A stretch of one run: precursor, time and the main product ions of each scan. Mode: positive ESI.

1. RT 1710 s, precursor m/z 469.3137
          M/Z INTENSITY (%)
     268.8178             4
     325.1178            27
     338.9831             8
     340.9147             5
     354.9372             6
     386.9621             6
     400.8940           100
     401.8549            17
     408.9120            11
     410.2951            12
     411.0379             9
     423.0245            27
     424.0478             4
     425.1026             4
     425.8985             5
     450.8554            20
     451.4121             9
     452.0398            11

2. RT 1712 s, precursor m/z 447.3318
          M/Z INTENSITY (%)
     171.1306            47
     302.9510             4
     310.9051             2
     364.9599            10
     378.8516           100
     380.0551             3
     387.0207             7
     388.9020             2
     400.9330            14
     403.1677             2
     404.9825             3
     411.4246             3
     428.8325            19
     430.9338            73

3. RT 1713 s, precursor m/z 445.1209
          M/Z INTENSITY (%)
     282.8195             2
     301.1225             4
     317.0059             2
     341.0152            13
     376.9701            12
     385.0221             4
     386.8835             3
     398.7251             9
     426.8185            28
     428.2326             2
     428.9347           100

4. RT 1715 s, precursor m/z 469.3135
          M/Z INTENSITY (%)
     296.9933             5
     325.1870            23
     332.6776             3
     339.0228             6
     340.0891             6
     384.9565             2
     395.9285             8
     400.8322           100
     401.8826             8
     410.0870            10
     410.9784             9
     422.9093            13
     436.6823             4
     440.8455             4
     444.1445             3
     450.7426            45
     451.5137            22
     452.2687            15

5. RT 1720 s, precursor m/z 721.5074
          M/Z INTENSITY (%)
     283.3499            34
     285.3228             5
     459.3633            10
     483.7742             6
     525.2728             3
     585.0909             3
     632.9495             6
     636.8597             8
     638.8262             9
     652.8546           100
     653.9545             6
     660.9434            30
     674.9789            44
     687.4051             6
     692.3534            10
     697.9246            18
     703.1767            13
     704.0455             5

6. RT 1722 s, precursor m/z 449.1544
          M/Z INTENSITY (%)
     235.9870           100
     255.2866             3
     291.0948             2
     337.3113             4
     380.9794            23
     381.9408             3
     388.1669             2
     389.8294             4
     402.9855            13
     404.0987             4
     431.0661            27
     432.8112             3

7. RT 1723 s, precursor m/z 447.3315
          M/Z INTENSITY (%)
     171.0314            30
     316.9650             4
     364.9706             5
     378.8292           100
     379.8564             7
     386.8671             4
     388.9658             4
     401.0620             6
     402.0364             4
     403.7028             3
     428.8416            13
     430.9402            49
     439.1859             3

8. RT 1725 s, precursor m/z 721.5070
          M/Z INTENSITY (%)
     283.2763            46
     284.2986            19
     327.3636             3
     528.9091             4
     594.7697             5
     611.0909             4
     639.0444             6
     652.8051           100
     653.6444            23
     660.6534            27
     662.9961             9
     674.8804            20
     675.7766             7
     676.8053            10
     686.9091             3
     693.3636             3
     702.8130            14
     703.6621            26

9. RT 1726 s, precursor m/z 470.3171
          M/Z INTENSITY (%)
     256.9272            66
     270.1430             6
     282.9795            14
     310.9931            14
     356.4024             7
     384.9012            24
     393.7702            11
     395.9117            10
     401.0447             7
     401.9673            51
     403.1358             9
     409.9678            29
     412.0106            11
     423.9630            34
     425.0392            13
     425.6895            30
     426.3707             9
     451.9754           100

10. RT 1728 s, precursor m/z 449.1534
          M/Z INTENSITY (%)
     235.9822           100
     367.2070             2
     380.9991            20
     382.0880             4
     389.0025             5
     392.8267             4
     393.4456             3
     402.8350            15
     405.1694             5
     413.0458             5
     431.0615            31
     433.0673            16
     435.9080             3

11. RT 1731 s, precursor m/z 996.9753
          M/Z INTENSITY (%)
     666.5785            53
     667.6653           100
     668.6921            13
     669.6442            20
     979.7616            11

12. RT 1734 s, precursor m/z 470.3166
          M/Z INTENSITY (%)
     256.9273            59
     327.1879            12
     341.1488             8
     375.9524             8
     384.9433            41
     388.0756            16
     395.6762            33
     401.9225            65
     402.9910            42
     409.6973            19
     411.0690            23
     412.1069            14
     423.9473            73
     424.8530            19
     426.0155            50
     451.8832           100
     452.9219            11
     461.9621            10

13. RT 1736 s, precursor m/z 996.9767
          M/Z INTENSITY (%)
     666.0760             4
     666.6334            80
     667.6070           100
     668.6479            17
     669.5759            25
     978.6591             3
     979.7311            11

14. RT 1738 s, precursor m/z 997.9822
          M/Z INTENSITY (%)
     666.5952            19
     667.5902           100
     668.5980            96
     669.6560            23
     670.6101            22
     980.8304             8

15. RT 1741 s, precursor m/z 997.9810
          M/Z INTENSITY (%)
     666.6113            29
     667.6216            98
     668.6039           100
     669.6030            22
     670.6699            19
     929.4824             2
     980.6505            12

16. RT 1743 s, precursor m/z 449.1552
          M/Z INTENSITY (%)
     235.9308           100
     254.2601             6
     320.0777             4
     344.8977             3
     363.9511             3
     380.9859            20
     388.9850             8
     391.0406             4
     393.0963             2
     403.0450             8
     405.9448             5
     420.8626             2
     430.8802            24
     433.0508             8

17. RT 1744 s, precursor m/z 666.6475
          M/Z INTENSITY (%)
     199.0878            10
     275.1119            20
     283.3228            51
     293.2688            85
     309.2409            21
     311.3190            76
     374.4235            15
     427.8185            17
     531.1365            10
     587.5594            11
     597.8248            33
     598.7640           100
     602.5912             9
     606.1726            29
     606.8156            31
     610.2452            26
     619.8226            28
     620.8033            24

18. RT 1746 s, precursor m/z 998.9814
          M/Z INTENSITY (%)
     666.6555            20
     667.6871            36
     668.6400           100
     669.6321            76
     670.6663            16
     671.6901            12
     930.7185             4
     938.6162             3
     940.8160             3
     981.7683             6

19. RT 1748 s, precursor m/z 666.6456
          M/Z INTENSITY (%)
     283.2728            11
     293.2648            85
     309.2608            16
     311.2050            51
     354.4342            41
     356.3863            14
     509.1810             7
     597.8673            18
     598.6475           100
     607.1074            12
     610.1790             8
     610.7197            10
     620.3943            12
     621.0165            20
     628.8207             9
     638.4523            10
     647.9838            12
     648.8987            20

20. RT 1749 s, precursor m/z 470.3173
          M/Z INTENSITY (%)
     256.9252           100
     309.1437             6
     326.0172            11
     384.8904            11
     395.9471             6
     401.9762            19
     402.7971            42
     409.9353            12
     411.7087            29
     423.8692            66
     424.8937            36
     425.9694            42
     426.9950             9
     428.1328             6
     434.0366             6
     449.7364             7
     451.8773            86
     453.4218            14

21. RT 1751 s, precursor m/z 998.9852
          M/Z INTENSITY (%)
     666.6725            13
     667.5851            61
     668.5948            97
     669.5754           100
     670.6586            19
     671.6339            21
     930.7662             5
     981.2711             7
     981.8231            13

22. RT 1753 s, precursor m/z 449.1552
          M/Z INTENSITY (%)
     195.0123             3
     236.0762           100
     255.1020             3
     320.1121             4
     363.9172             3
     367.1349             4
     380.9040            26
     381.9784            10
     393.2753             3
     403.0110             6
     405.3751             5
     407.1255             2
     413.7634             4
     417.2799             4
     418.3211             2
     430.2740             6
     431.1280            34
     433.1207             9

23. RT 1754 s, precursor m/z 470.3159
          M/Z INTENSITY (%)
     256.9536            73
     384.9924            11
     401.9292            21
     402.8825            38
     410.0063            20
     410.8629            29
     411.9651            20
     423.8302            39
     424.7133            22
     425.9035            46
     426.9404            23
     447.9513             9
     449.9948            12
     451.7918           100
     452.5371            11
     453.1019            28
     456.1441             6
     460.9047            10

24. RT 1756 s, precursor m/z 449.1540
          M/Z INTENSITY (%)
     142.1297             2
     235.9910           100
     309.2354             2
     319.9933             5
     337.1131             7
     343.1430             3
     363.8707             3
     378.4600             4
     380.9652            61
     382.0240             9
     388.9399            13
     392.2276             2
     403.1871            12
     404.9019             7
     421.3546             4
     430.4760            16
     431.2829            51
     432.9739            18

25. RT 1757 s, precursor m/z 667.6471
          M/Z INTENSITY (%)
     199.1324             6
     218.1390             9
     276.2599            25
     293.1835            34
     309.3227            13
     354.2482            17
     355.4013            10
     359.4128             9
     374.4537             9
     516.2156            27
     531.1866             9
     582.9423            19
     588.7788             7
     598.8384           100
     599.8488            37
     607.1396            24
     620.9018            11
     621.8726            34

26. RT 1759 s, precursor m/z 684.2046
          M/Z INTENSITY (%)
     227.2322             6
     267.0334             4
     341.1125            33
     355.0961            19
     428.9893           100
     616.0021             9
     616.8525             4
     624.1747             4
     637.9728            14
     665.9437             6
     667.0890             3

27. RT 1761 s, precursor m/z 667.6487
          M/Z INTENSITY (%)
     195.1329            15
     275.2335            39
     276.3134            26
     293.2282           100
     294.2941            25
     295.0028            17
     296.3159            18
     353.3188            20
     354.3456            42
     374.3775            28
     375.3669            23
     516.1357            27
     583.0474            18
     588.4512            29
     598.9272            62
     600.1296            41
     607.9041            17
     621.9939            64

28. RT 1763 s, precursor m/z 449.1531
          M/Z INTENSITY (%)
     180.1371             3
     236.0960           100
     239.2511             6
     309.2687             5
     320.0136             7
     364.0053             3
     380.9724            38
     381.9005             5
     388.9722             7
     390.0954             4
     390.8233             8
     393.2368            11
     399.4588             4
     402.9241            27
     405.8158             5
     407.3561             4
     430.3366            10
     431.1219            34

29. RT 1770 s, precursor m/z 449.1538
          M/Z INTENSITY (%)
     155.0454             3
     217.2613             7
     236.0035           100
     319.1825             6
     320.1145             9
     322.1375             2
     363.8116             6
     364.7926             8
     380.8808            65
     381.9046            15
     389.1148            19
     390.8835             4
     399.6836            10
     403.1055            26
     406.6907             3
     413.6842             2
     431.0124            61
     433.1165            16

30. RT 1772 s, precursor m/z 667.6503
          M/Z INTENSITY (%)
     275.2268            23
     276.1600            30
     293.2714           100
     311.2286             9
     312.3222            11
     375.4060            11
     516.1683            14
     522.6797            15
     531.2767            13
     588.5032             8
     599.0236            67
     599.8307            55
     607.8239            11
     621.9778            55
     625.0911            14
     632.5004             7
     639.4981             6
     649.7223            11

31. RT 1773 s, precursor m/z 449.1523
          M/Z INTENSITY (%)
     236.0658           100
     255.2799             5
     319.8934             6
     342.1354             4
     367.2410             4
     380.8966            33
     381.9955             9
     388.9161            12
     390.8300            10
     393.2723             6
     403.1648            25
     405.9240             8
     419.0754             4
     421.1145            17
     430.8090            40
     431.4707            12
     432.0925             4
     432.9901             4

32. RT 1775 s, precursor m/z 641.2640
          M/Z INTENSITY (%)
     283.3208            93
     311.3592            12
     427.2885             7
     427.8307             6
     558.6837             6
     572.8484            74
     573.6244            13
     580.6662            39
     581.3617             6
     582.6779            22
     594.8057            54
     595.5013            22
     598.1976            10
     610.3575             8
     617.3384            11
     622.9730           100
     623.7050             9
     631.6027             9

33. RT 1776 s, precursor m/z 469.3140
          M/Z INTENSITY (%)
     325.1118            13
     332.9140             4
     339.1533             6
     354.9189             3
     396.0711             4
     400.8366           100
     401.9127             3
     408.2723             3
     417.0460             3
     423.0559             9
     423.7652             6
     432.8978             3
     451.2020            23
     452.1137             7

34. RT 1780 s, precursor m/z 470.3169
          M/Z INTENSITY (%)
     256.9691            56
     283.0150            11
     339.8069            12
     381.8313            20
     384.8959            22
     396.0355            23
     401.8852            48
     402.8464            43
     410.7678            25
     423.8258            40
     424.9754             8
     425.9582            50
     434.1971            15
     434.9556            12
     447.4700            12
     450.0510            22
     451.8776           100
     453.5007             7

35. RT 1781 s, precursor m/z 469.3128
          M/Z INTENSITY (%)
     213.2061             8
     296.9595             3
     299.2279             4
     325.0891            43
     339.0295            11
     383.8530             6
     386.9361            11
     400.7989           100
     401.9624             4
     408.7446            15
     410.7968            10
     423.1062            15
     426.1722             5
     445.8683             5
     450.1316             4
     450.8925            32
     451.5309             6
     452.1568            14

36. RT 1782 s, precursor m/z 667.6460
          M/Z INTENSITY (%)
     193.1921            11
     276.2197            24
     293.3290           100
     294.3319            87
     295.2871            18
     312.3458            15
     354.3803            51
     355.3511            19
     375.3410            42
     383.1450            21
     485.9188            13
     516.2849            12
     531.1005            21
     588.6125            22
     598.6985            60
     599.2500            22
     599.9557            50
     620.9101            27

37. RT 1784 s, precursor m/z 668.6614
          M/Z INTENSITY (%)
     283.1835           100
     293.2279             9
     294.3646            22
     295.2634            15
     311.3221            69
     354.1396            10
     355.3875            16
     356.2788             9
     516.0681            28
     524.4532            11
     600.6986            21
     601.2043            18
     608.2501            12
     610.6940            11
     623.0496            16
     623.7419            10
     650.4889            13
     651.1746            22

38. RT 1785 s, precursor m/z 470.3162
          M/Z INTENSITY (%)
     256.9416            88
     326.1307            51
     385.0443            13
     385.8601            29
     400.7745            18
     401.9214           100
     402.8523            53
     403.3583            31
     409.6888            11
     410.7406            20
     411.7961            13
     412.9479            15
     423.9824            96
     424.9086            14
     425.9558            71
     428.7260            14
     451.7481           100
     452.5025            50

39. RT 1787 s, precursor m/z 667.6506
          M/Z INTENSITY (%)
     165.1889            13
     179.1811            12
     275.1711            46
     276.2913            45
     293.2485           100
     294.2582            94
     309.3178            23
     312.1927            14
     314.3181            11
     336.2183            18
     354.4135            54
     356.4086            23
     391.4107            12
     516.0690            20
     580.4548            11
     585.0386            18
     588.6483            39
     598.9199            58

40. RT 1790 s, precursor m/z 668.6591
          M/Z INTENSITY (%)
     283.3515            53
     294.1001            19
     295.2946            62
     310.3203            11
     311.3174           100
     321.7690            10
     354.1258            19
     355.1287             7
     438.2253             8
     510.1796            12
     516.0826            28
     600.9053            48
     601.6857            10
     608.5564            13
     621.8743            25
     622.9541            19
     650.5526            10
     659.7784             8

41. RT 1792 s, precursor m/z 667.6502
          M/Z INTENSITY (%)
     276.3169            54
     277.1085            38
     283.2307            27
     293.2686           100
     294.3245            84
     309.2685            21
     354.2940            38
     355.2241            41
     356.2719            22
     375.3673            15
     530.9962            22
     583.0552            18
     584.9144            42
     598.8035            75
     620.8596            24
     621.6338            32
     649.4418            35
     650.2507            28

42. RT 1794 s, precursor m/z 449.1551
          M/Z INTENSITY (%)
     235.9585           100
     255.1887             3
     345.0334             6
     364.0045             3
     364.8560             4
     380.9244            39
     388.8318             5
     393.1101             5
     402.8858            25
     404.9993            13
     405.8215             3
     406.8196             4
     407.3719             4
     412.7935             5
     425.2698             4
     430.7531            25
     431.4871            13
     433.0594             9

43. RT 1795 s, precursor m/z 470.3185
          M/Z INTENSITY (%)
     211.0442            10
     257.0252           100
     270.1288            11
     340.9848            20
     342.0807            14
     384.8735            20
     401.9426            97
     402.8902            28
     409.8745            17
     411.1352            48
     424.0264            91
     424.9631            17
     425.8791            56
     428.4122            11
     442.2183            10
     449.9146            24
     451.8940           100
     453.1047            15

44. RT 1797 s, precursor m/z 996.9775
          M/Z INTENSITY (%)
     666.5403           100
     667.5708            25
     668.6008            21
     669.6212             5
     978.6019             5
     979.6968             2

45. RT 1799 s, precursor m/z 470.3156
          M/Z INTENSITY (%)
     212.9964            10
     256.9920            64
     341.0012            23
     385.0580            23
     401.1292            28
     401.9529            70
     402.9708            57
     410.0355            38
     410.9945            30
     421.0441            11
     424.0769            46
     424.9164            39
     426.0048            26
     427.1845            21
     441.7423            13
     449.8102            23
     451.7634           100
     453.2086            18

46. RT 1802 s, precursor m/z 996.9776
          M/Z INTENSITY (%)
     666.5711           100
     667.6108            13
     668.6011            21
     669.6815             2
     978.6653             5

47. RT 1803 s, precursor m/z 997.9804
          M/Z INTENSITY (%)
     666.6370            32
     667.6185           100
     668.5880            97
     669.5659            24
     670.6862            23
     979.9048             2
     980.7779            17

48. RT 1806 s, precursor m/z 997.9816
          M/Z INTENSITY (%)
     666.6360            25
     667.6280           100
     668.6186            95
     669.6169            23
     670.6075            24
     980.7620            11

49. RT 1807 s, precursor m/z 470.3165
          M/Z INTENSITY (%)
     212.8681             9
     257.0429           100
     325.8175            10
     340.9577            11
     384.8670            14
     395.9975            20
     401.9514            77
     402.9222            27
     410.9417            54
     411.9537            13
     423.9615            52
     424.7582            28
     425.5104            15
     426.1692            12
     428.1082            10
     449.9935            10
     451.7427            82
     452.8749            36

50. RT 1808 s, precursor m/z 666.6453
          M/Z INTENSITY (%)
     283.2944            40
     293.2507           100
     309.2129            40
     311.3433            40
     353.3985            17
     354.2775            24
     396.4688            16
     456.1838            16
     505.0497             9
     506.9014            14
     561.5849             8
     581.2232             8
     597.9669            25
     598.8214            79
     608.7181            12
     620.8745            22
     648.5829            24
     649.0930            11

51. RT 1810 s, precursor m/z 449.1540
          M/Z INTENSITY (%)
     235.9589           100
     255.3148             2
     313.0567             2
     318.9644             6
     319.8979             2
     346.9822             4
     364.9153             5
     366.9576             2
     380.9803            34
     389.1282             6
     390.9118             7
     393.1311             4
     402.8858            12
     403.8100             4
     406.7835             6
     413.2517             2
     431.2604            14
     433.1606             7

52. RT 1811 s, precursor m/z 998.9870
          M/Z INTENSITY (%)
     666.5657            13
     667.6067            39
     668.6111           100
     669.5877            81
     670.7586            18
     671.6963            13
     938.7010             3
     952.7840             3
     981.6348            15

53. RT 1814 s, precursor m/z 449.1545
          M/Z INTENSITY (%)
     235.9965           100
     239.0994             3
     304.8188             2
     320.0055             6
     367.4518             3
     380.7813            22
     381.8755             4
     383.8667             3
     388.8651             5
     390.7501             5
     393.2071             4
     402.9283             8
     405.0169             5
     430.9395            17
     432.9413             6

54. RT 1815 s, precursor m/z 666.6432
          M/Z INTENSITY (%)
     184.0907             6
     293.2101            50
     294.0507             5
     311.3141            48
     354.3909            20
     374.4613             7
     495.3247             6
     581.7206             7
     597.8521            15
     598.7927           100
     606.8228             8
     608.0029             6
     609.4497             6
     610.3903            24
     620.0097             7
     620.8788            26
     636.8676             7
     648.8567             8

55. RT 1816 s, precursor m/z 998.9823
          M/Z INTENSITY (%)
     667.0029             5
     667.7070            50
     668.6227           100
     669.5964            70
     670.6071            20
     671.6981            21
     930.3652             3
     940.9514             2
     952.8831             6
     980.9035             3
     981.7872            14

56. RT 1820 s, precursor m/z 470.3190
          M/Z INTENSITY (%)
     256.8947            40
     274.7388             9
     283.1372             5
     326.0057            12
     385.0927             8
     385.9218            10
     396.1553            10
     396.8235             8
     401.0395             6
     401.9918            32
     402.9177            40
     410.0072             8
     410.9837            24
     424.0731            68
     424.7281            11
     426.8733             5
     450.1266            29
     451.7532           100

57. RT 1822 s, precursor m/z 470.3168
          M/Z INTENSITY (%)
     257.0474            52
     326.9164            14
     385.0386            13
     386.0149            12
     395.9038            18
     401.9857            70
     402.9051            41
     410.1312            31
     411.0435             8
     411.9922            15
     412.9747             8
     424.0230            84
     424.8226            16
     425.9461            35
     428.6752            16
     451.7214           100
     452.4973            20
     453.3250            11

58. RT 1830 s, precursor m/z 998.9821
          M/Z INTENSITY (%)
     390.2176             3
     667.5604            53
     668.5858           100
     669.6740            65
     670.7005            18
     671.7314            13
     880.4032             3
     930.6556            17
     938.7762             3
     952.6895            15
     981.7691             3

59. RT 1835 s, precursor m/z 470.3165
          M/Z INTENSITY (%)
     256.9704            28
     326.3163             6
     370.9980             8
     374.1884             8
     385.1014            13
     396.0998             7
     402.0506            36
     403.0175            31
     411.0824            13
     411.9193            18
     412.9032             8
     423.9441            49
     425.9334            42
     427.0826            20
     427.8375            11
     449.9412            12
     452.0150           100
     453.4661            11

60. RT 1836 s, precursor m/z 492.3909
          M/Z INTENSITY (%)
     171.1285           100
     254.2174             5
     279.0420             7
     361.9064             3
     364.8607             4
     378.9225            10
     403.9318             5
     423.8748            15
     424.9017            20
     431.7431             9
     432.7868            21
     433.4044             4
     445.9156             8
     446.9945            13
     447.9176            15
     448.9283             7
     473.8175            22
     474.7300            18

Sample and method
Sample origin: Mus musculus
Mass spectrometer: LTQ-FT Thermo Scientific
Material: hepatocyte lipid droplets
Treatment: fed normal chow diet
Method: TG positive mode LC-MS, LTQ ion trap
Genotype: wild type
Title: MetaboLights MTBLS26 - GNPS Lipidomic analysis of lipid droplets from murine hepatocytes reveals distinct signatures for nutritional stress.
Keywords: murine
